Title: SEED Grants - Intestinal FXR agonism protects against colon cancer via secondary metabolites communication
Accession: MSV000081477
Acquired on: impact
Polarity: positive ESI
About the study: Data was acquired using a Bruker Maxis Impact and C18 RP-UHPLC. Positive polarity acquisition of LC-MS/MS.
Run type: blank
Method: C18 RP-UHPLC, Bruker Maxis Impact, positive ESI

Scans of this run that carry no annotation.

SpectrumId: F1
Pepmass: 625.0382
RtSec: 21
mz_array: [393.9682, 477.9875, 540.0057, 558.0176, 622.0289, 623.0320]
intensity_array: [4, 6, 14, 5, 100, 35]

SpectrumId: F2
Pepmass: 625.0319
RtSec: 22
mz_array: [393.9706, 477.9906, 540.0059, 558.0178, 622.0287, 623.0316]
intensity_array: [4, 4, 13, 4, 100, 35]

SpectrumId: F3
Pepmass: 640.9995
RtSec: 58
mz_array: [132.9903, 273.0370, 281.0278, 360.4184, 386.8791, 391.9787, 407.8819, 533.8081, 562.0048, 602.0272]
intensity_array: [29, 31, 35, 38, 39, 31, 30, 29, 31, 100]

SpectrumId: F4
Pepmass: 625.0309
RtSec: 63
mz_array: [393.9702, 477.9891, 540.0059, 622.0290, 623.0323]
intensity_array: [5, 5, 16, 100, 33]

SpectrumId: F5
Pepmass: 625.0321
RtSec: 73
mz_array: [477.9874, 540.0057, 541.0092, 558.0162, 622.0284, 623.0317]
intensity_array: [5, 14, 4, 5, 100, 34]

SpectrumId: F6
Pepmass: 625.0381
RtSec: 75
mz_array: [393.9697, 477.9870, 540.0065, 558.0176, 622.0286, 623.0317]
intensity_array: [4, 6, 14, 5, 100, 36]

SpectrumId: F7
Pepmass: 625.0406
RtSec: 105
mz_array: [477.9897, 540.0049, 558.0180, 622.0286, 623.0315]
intensity_array: [6, 15, 5, 100, 35]

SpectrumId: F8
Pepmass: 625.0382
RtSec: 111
mz_array: [393.9716, 475.9969, 477.9900, 540.0052, 541.0060, 558.0180, 622.0297, 623.0320]
intensity_array: [5, 4, 5, 15, 4, 6, 100, 35]

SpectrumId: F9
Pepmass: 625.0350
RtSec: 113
mz_array: [475.9917, 477.9880, 540.0059, 558.0195, 622.0287, 623.0313]
intensity_array: [4, 7, 15, 5, 100, 33]

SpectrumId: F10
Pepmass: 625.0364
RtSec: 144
mz_array: [477.9889, 540.0064, 558.0170, 622.0284, 623.0328]
intensity_array: [6, 13, 6, 100, 31]

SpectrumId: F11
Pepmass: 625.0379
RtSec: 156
mz_array: [477.9903, 540.0054, 541.0079, 558.0182, 622.0284, 623.0319]
intensity_array: [6, 14, 4, 5, 100, 34]

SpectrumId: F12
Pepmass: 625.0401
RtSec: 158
mz_array: [393.9708, 477.9894, 540.0056, 558.0168, 622.0281, 623.0318]
intensity_array: [4, 6, 14, 4, 100, 35]

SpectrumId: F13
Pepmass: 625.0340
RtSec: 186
mz_array: [477.9903, 540.0057, 558.0166, 622.0283, 623.0309]
intensity_array: [5, 14, 5, 100, 33]

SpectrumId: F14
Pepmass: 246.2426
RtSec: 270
mz_array: [106.0823, 131.0829, 145.0275, 171.0312, 184.2049, 202.2156, 228.2301, 246.2404]
intensity_array: [8, 4, 5, 5, 3, 10, 15, 100]

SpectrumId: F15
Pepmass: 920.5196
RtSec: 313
mz_array: [159.0935, 195.0995, 227.1082, 247.1432, 296.1966, 302.1250, 678.0284, 749.9061, 817.4487, 865.7655]
intensity_array: [91, 66, 67, 59, 74, 100, 87, 63, 63, 61]

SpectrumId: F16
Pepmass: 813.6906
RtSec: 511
mz_array: [184.0730, 185.0745, 186.0763, 552.5313, 553.5302]
intensity_array: [100, 9, 6, 17, 14]

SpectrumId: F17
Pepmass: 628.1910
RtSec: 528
mz_array: [167.0545, 223.0630, 225.0408, 281.0535, 285.0099, 299.0616, 355.0681, 356.0692, 357.0668, 359.0258]
intensity_array: [13, 56, 17, 19, 27, 50, 100, 47, 26, 28]

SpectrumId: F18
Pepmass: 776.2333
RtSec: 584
mz_array: [167.0540, 266.9971, 299.0584, 355.0675, 356.0688, 357.0671, 359.0335, 371.1028, 429.0875, 430.0921]
intensity_array: [20, 21, 44, 100, 42, 16, 29, 31, 23, 25]

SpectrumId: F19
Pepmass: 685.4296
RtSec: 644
mz_array: [163.0496, 176.0638, 190.9025, 191.0296, 342.8216, 497.2718, 608.3907, 609.3981, 665.4489, 685.4332]
intensity_array: [1, 1, 1, 1, 1, 1, 1, 1, 1, 100]

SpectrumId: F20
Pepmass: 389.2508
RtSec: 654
mz_array: [76.9348, 97.0574, 251.1354, 262.0632, 327.1744, 387.2328, 387.2713, 389.2485]
intensity_array: [7, 7, 6, 5, 6, 14, 17, 100]

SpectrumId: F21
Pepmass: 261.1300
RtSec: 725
mz_array: [115.0515, 123.0926, 131.0824, 136.0848, 161.1001, 172.0533, 178.1172, 179.1102, 184.1257, 261.1288]
intensity_array: [6, 6, 6, 6, 6, 5, 5, 8, 5, 100]

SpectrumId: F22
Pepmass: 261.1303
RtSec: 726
mz_array: [124.0879, 143.0788, 160.1070, 161.0663, 189.0910, 192.1034, 199.0896, 205.1733, 245.1508, 261.1305]
intensity_array: [6, 5, 5, 5, 6, 5, 6, 6, 8, 100]

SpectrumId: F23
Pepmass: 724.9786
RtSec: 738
mz_array: [582.0118, 602.0295, 681.9556, 683.9501, 685.9506, 701.9609, 702.9615, 703.9578, 711.9550, 713.9510]
intensity_array: [11, 6, 15, 22, 8, 100, 13, 42, 12, 10]

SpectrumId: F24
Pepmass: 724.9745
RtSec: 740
mz_array: [582.0248, 637.9496, 681.9501, 683.9506, 685.9439, 701.9605, 702.9619, 703.9590, 704.9587, 711.9556]
intensity_array: [7, 7, 15, 30, 11, 100, 20, 50, 7, 14]

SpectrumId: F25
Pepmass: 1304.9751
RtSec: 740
mz_array: [683.9537, 685.9504, 701.9638, 702.9724, 703.9572, 704.9641, 711.9557, 713.9534, 1304.9728]
intensity_array: [14, 6, 100, 13, 41, 5, 10, 4, 15]

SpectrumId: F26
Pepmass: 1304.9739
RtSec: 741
mz_array: [683.9536, 685.9498, 701.9608, 702.9593, 703.9581, 704.9531, 711.9600, 713.9511, 1304.9728]
intensity_array: [18, 7, 100, 14, 40, 4, 9, 4, 19]
